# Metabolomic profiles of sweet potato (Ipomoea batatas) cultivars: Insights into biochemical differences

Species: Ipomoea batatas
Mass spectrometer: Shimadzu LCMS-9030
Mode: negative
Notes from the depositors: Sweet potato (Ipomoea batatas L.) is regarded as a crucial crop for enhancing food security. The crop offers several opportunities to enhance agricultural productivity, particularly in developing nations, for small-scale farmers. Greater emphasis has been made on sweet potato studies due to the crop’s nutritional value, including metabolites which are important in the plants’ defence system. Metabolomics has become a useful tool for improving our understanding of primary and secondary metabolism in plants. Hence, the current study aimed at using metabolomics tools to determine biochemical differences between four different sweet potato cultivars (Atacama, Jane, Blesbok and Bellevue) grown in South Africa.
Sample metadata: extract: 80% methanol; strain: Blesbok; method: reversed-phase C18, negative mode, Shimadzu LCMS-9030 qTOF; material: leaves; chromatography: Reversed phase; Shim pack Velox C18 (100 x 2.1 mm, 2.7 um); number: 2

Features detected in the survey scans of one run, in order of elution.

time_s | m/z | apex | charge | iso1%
226 | 741.2084 | 2.7e3 | 1 | 43
226 | 857.2169 | 2.1e3 | 1 | 38
226 | 517.0185 | 1.7e3 | - | -
226 | 517.6446 | 1.5e3 | - | -
226 | 518.7023 | 8.5e2 | - | -
227 | 516.3667 | 2.4e3 | - | -
227 | 516.8406 | 2.4e3 | - | -
227 | 955.2396 | 2.2e3 | 1 | 59
227 | 518.2460 | 1.5e3 | 1 | 36
227 | 837.2287 | 1.1e3 | - | -
227 | 883.2315 | 1.1e3 | - | -
227 | 519.2299 | 1.0e3 | - | -
227 | 516.9036 | 1.9e3 | - | -
227 | 822.4147 | 1.6e3 | - | -
227 | 516.9861 | 1.5e3 | 2 | 77
227 | 516.7742 | 2.9e3 | - | -
227 | 257.0564 | 2.5e3 | 2 | 30
227 | 516.8049 | 2.4e3 | 1 | 43
227 | 517.6733 | 1.9e3 | - | -
227 | 517.7025 | 1.9e3 | - | -
227 | 517.7594 | 1.7e3 | 1 | 44
227 | 518.6472 | 1.0e3 | - | -
227 | 516.7172 | 3.0e3 | - | -
227 | 516.5294 | 2.4e3 | - | -
227 | 517.5945 | 2.1e3 | - | -
227 | 335.0775 | 1.7e3 | - | -
227 | 517.5611 | 1.6e3 | - | -
227 | 352.9646 | 1.1e3 | - | -
227 | 513.0396 | 9.5e2 | - | -
227 | 517.9954 | 8.3e2 | 2 | 62
227 | 515.8347 | 3.1e3 | - | -
227 | 515.5333 | 2.3e3 | - | -
227 | 516.9297 | 1.3e3 | 1 | 41
228 | 516.3954 | 2.8e3 | - | -
228 | 516.3426 | 2.6e3 | 1 | 44
228 | 516.8740 | 1.9e3 | 2 | 39
228 | 518.5743 | 8.5e2 | - | -
228 | 515.9953 | 2.8e3 | - | -
228 | 516.0783 | 2.7e3 | - | -
228 | 516.5562 | 2.5e3 | - | -
228 | 517.2673 | 2.1e3 | - | -
228 | 516.2102 | 2.0e3 | - | -
228 | 516.4448 | 1.7e3 | - | -
228 | 516.9566 | 1.4e3 | 3 | 109
228 | 982.2753 | 1.3e3 | - | -
228 | 517.5136 | 1.1e3 | - | -
228 | 511.0910 | 8.6e2 | - | -
228 | 465.1443 | 2.4e3 | 1 | 29
228 | 517.0913 | 2.3e3 | - | -
228 | 518.2144 | 1.2e3 | - | -
228 | 518.6753 | 9.7e2 | - | -
228 | 517.6221 | 1.4e3 | - | -
228 | 191.0137 | 9.1e2 | - | -
229 | 515.7834 | 2.8e3 | - | -
229 | 628.0529 | 2.8e3 | - | -
229 | 981.2738 | 2.5e3 | - | -
229 | 825.2440 | 9.5e2 | - | -
229 | 928.2661 | 1.2e3 | - | -
229 | 821.4116 | 1.6e3 | - | -
229 | 517.7311 | 2.2e3 | 1 | 38
229 | 747.2204 | 1.4e3 | - | -
229 | 822.3939 | 1.0e3 | - | -
229 | 178.9951 | 1.0e3 | - | -
229 | 514.9298 | 1.0e3 | - | -
230 | 898.2735 | 2.3e3 | - | -
230 | 135.0447 | 2.2e3 | - | -
230 | 354.0067 | 9.4e2 | - | -
230 | 629.0496 | 1.9e3 | - | -
230 | 599.1452 | 1.2e3 | - | -
230 | 898.3642 | 8.5e2 | - | -
230 | 615.0959 | 1.2e3 | - | -
230 | 899.0531 | 1.0e3 | - | -
230 | 899.3366 | 8.4e2 | - | -
230 | 927.2618 | 2.9e3 | - | -
230 | 453.0980 | 2.6e3 | 1 | 29
230 | 289.0751 | 2.3e3 | 1 | 21
230 | 302.0388 | 1.9e3 | - | -
230 | 898.2995 | 1.9e3 | 1 | 55
230 | 897.4241 | 9.2e2 | - | -
230 | 968.2970 | 8.6e2 | - | -
231 | 984.2913 | 3.0e3 | 1 | 56
231 | 468.1635 | 1.9e3 | - | -
231 | 585.1655 | 1.9e3 | 1 | 34
231 | 179.0348 | 1.6e3 | - | -
231 | 898.4270 | 1.4e3 | 1 | 54
231 | 739.0615 | 8.9e2 | - | -
231 | 898.3206 | 1.5e3 | - | -
231 | 493.0995 | 2.8e3 | 1 | 25
231 | 469.1660 | 1.6e3 | - | -
231 | 677.1925 | 1.5e3 | - | -
231 | 999.2588 | 1.3e3 | - | -
231 | 395.1494 | 1.1e3 | - | -
231 | 897.4533 | 1.0e3 | - | -
231 | 411.1336 | 3.2e3 | - | -
231 | 919.1033 | 2.2e3 | - | -
231 | 887.2065 | 1.9e3 | 1 | 60
231 | 499.1460 | 1.4e3 | - | -
231 | 512.6954 | 1.4e3 | - | -
231 | 693.3002 | 1.3e3 | - | -
231 | 517.8363 | 1.1e3 | - | -
232 | 661.1603 | 2.5e3 | 1 | 42
232 | 898.2579 | 1.4e3 | - | -
232 | 897.4047 | 8.6e2 | - | -
232 | 967.2936 | 1.6e3 | - | -
232 | 565.2505 | 1.3e3 | - | -
232 | 931.2568 | 1.3e3 | - | -
232 | 478.1079 | 9.0e2 | - | -
232 | 492.1234 | 8.9e2 | - | -
232 | 609.1475 | 3.1e3 | 1 | 34
232 | 415.1285 | 2.7e3 | - | -
232 | 516.2102 | 2.2e3 | - | -
232 | 725.1717 | 1.6e3 | - | -
232 | 517.5548 | 1.5e3 | - | -
232 | 536.1134 | 1.4e3 | - | -
232 | 598.1064 | 1.0e3 | - | -
232 | 543.0468 | 1.0e3 | - | -
232 | 969.2273 | 9.0e2 | - | -
232 | 519.2501 | 8.9e2 | - | -
232 | 805.0774 | 8.2e2 | - | -
232 | 899.2314 | 2.4e3 | - | -
232 | 835.2136 | 9.8e2 | - | -
233 | 491.1202 | 2.7e3 | - | -
233 | 519.1954 | 1.2e3 | - | -
233 | 518.6107 | 1.1e3 | - | -
233 | 769.2040 | 1.1e3 | - | -
233 | 999.2117 | 1.0e3 | - | -
233 | 927.1855 | 2.6e3 | - | -
233 | 513.1629 | 1.8e3 | - | -
233 | 353.1895 | 1.6e3 | - | -
233 | 871.1806 | 1.1e3 | - | -
233 | 519.2319 | 1.3e3 | - | -
233 | 920.1070 | 8.6e2 | - | -
233 | 989.2402 | 2.2e3 | - | -
233 | 173.0452 | 1.1e3 | - | -
233 | 553.0928 | 9.8e2 | - | -
234 | 516.4734 | 2.9e3 | - | -
234 | 517.0543 | 2.0e3 | 2 | 88
234 | 517.2047 | 1.9e3 | - | -
234 | 928.1895 | 1.4e3 | 1 | 37
234 | 191.0183 | 8.8e2 | - | -
234 | 548.1498 | 1.0e3 | - | -
234 | 549.0896 | 3.1e3 | - | -
234 | 516.5028 | 2.7e3 | - | -
234 | 969.2707 | 1.5e3 | - | -
234 | 514.6144 | 1.4e3 | - | -
234 | 990.2426 | 1.1e3 | - | -
234 | 512.8486 | 1.1e3 | - | -
234 | 597.1022 | 3.2e3 | - | -
234 | 339.1087 | 2.0e3 | - | -
234 | 793.2049 | 8.9e2 | - | -
234 | 635.1441 | 1.4e3 | - | -
234 | 518.6079 | 1.1e3 | - | -
234 | 513.2025 | 9.8e2 | - | -
235 | 515.8606 | 2.9e3 | - | -
235 | 551.0972 | 1.8e3 | - | -
235 | 989.3325 | 1.5e3 | 1 | 43
235 | 857.1960 | 1.2e3 | - | -
235 | 870.2101 | 1.1e3 | - | -
235 | 550.0920 | 1.0e3 | - | -
235 | 900.2336 | 1.0e3 | - | -
235 | 513.2086 | 9.5e2 | - | -
235 | 821.1077 | 2.1e3 | 1 | 53
235 | 506.1031 | 2.1e3 | - | -
235 | 431.1926 | 1.5e3 | - | -
235 | 627.1097 | 1.3e3 | - | -
235 | 463.1920 | 1.1e3 | - | -
235 | 885.2478 | 9.6e2 | - | -
235 | 849.2646 | 9.5e2 | - | -
235 | 514.1114 | 2.9e3 | - | -
235 | 863.1697 | 2.6e3 | - | -
235 | 993.2343 | 1.3e3 | 1 | 60
235 | 611.1187 | 1.1e3 | - | -
235 | 865.1810 | 1.1e3 | - | -
235 | 469.1381 | 9.2e2 | - | -
235 | 547.1462 | 2.9e3 | - | -
235 | 953.2206 | 1.7e3 | 1 | 61
235 | 225.0226 | 1.7e3 | - | -
235 | 945.2732 | 1.4e3 | - | -
235 | 474.1129 | 1.2e3 | - | -
235 | 305.9827 | 1.1e3 | - | -
236 | 855.1860 | 1.5e3 | - | -
236 | 515.0375 | 1.5e3 | 3 | 97
236 | 829.0945 | 1.5e3 | 1 | 45
236 | 605.2331 | 9.0e2 | - | -
236 | 596.1368 | 8.8e2 | 2 | 55
236 | 515.6851 | 3.0e3 | - | -
236 | 463.2166 | 1.7e3 | - | -
236 | 864.1734 | 1.6e3 | - | -
236 | 709.2741 | 1.5e3 | - | -
236 | 727.2218 | 1.4e3 | - | -
236 | 511.0905 | 1.3e3 | - | -
236 | 510.0921 | 1.0e3 | - | -
236 | 888.2421 | 8.7e2 | - | -
236 | 779.1875 | 1.3e3 | 1 | 59
236 | 357.1560 | 1.2e3 | - | -
236 | 983.2376 | 1.1e3 | - | -
236 | 915.1977 | 1.0e3 | - | -
236 | 515.8676 | 9.4e2 | - | -
236 | 593.1518 | 9.2e2 | - | -
236 | 307.1050 | 8.7e2 | - | -
